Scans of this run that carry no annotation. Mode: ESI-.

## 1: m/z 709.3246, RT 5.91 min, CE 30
        mz    rel_int
---------------------
  279.2366        100

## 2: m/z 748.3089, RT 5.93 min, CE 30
        mz    rel_int
---------------------
  586.2772        100
  179.0364         83

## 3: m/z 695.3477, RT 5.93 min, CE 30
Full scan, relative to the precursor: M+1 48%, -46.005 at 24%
        mz    rel_int
---------------------
  397.1379        100
  251.2035         51
  415.1451         26

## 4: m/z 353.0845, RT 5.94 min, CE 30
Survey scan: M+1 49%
        mz    rel_int
---------------------
  191.0565        100
  183.0101         74
  101.7398         56

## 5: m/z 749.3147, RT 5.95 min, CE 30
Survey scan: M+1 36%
        mz    rel_int
---------------------
  555.2607        100
  173.0447         38
  127.6892         21

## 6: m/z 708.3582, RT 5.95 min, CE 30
        mz    rel_int
---------------------
  264.2023        100
  397.1399         70
  415.1456         58

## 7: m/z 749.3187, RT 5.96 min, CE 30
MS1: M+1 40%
        mz    rel_int
---------------------
  555.2662        100
  173.0474         60
  381.2089         33

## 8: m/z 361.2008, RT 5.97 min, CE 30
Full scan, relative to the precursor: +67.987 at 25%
        mz    rel_int
---------------------
  352.2253        100

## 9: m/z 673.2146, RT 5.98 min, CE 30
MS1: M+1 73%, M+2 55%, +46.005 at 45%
        mz    rel_int
---------------------
  673.2165        100

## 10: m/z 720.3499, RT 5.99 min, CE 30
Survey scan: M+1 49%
        mz    rel_int
---------------------
  398.1376        100
  276.2068         94
  674.2198         91
  397.1411         85
  416.1496         65
  275.2016         51
  415.1558         28

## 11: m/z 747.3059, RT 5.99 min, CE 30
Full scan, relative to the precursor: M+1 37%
        mz    rel_int
---------------------
  585.2710        100
  367.1025         25
  411.2194         22
  244.0199         12

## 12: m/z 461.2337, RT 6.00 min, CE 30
        mz    rel_int
---------------------
  293.2121        100

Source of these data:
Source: Ipomoea batatas
Mass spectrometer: Shimadzu LCMS-9030
Sample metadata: method: reversed-phase C18, negative mode, Shimadzu LCMS-9030 qTOF; extract: 80% methanol; material: leaves; strain: Jane; number: 4; sample source: leaves Biological Replication
Study: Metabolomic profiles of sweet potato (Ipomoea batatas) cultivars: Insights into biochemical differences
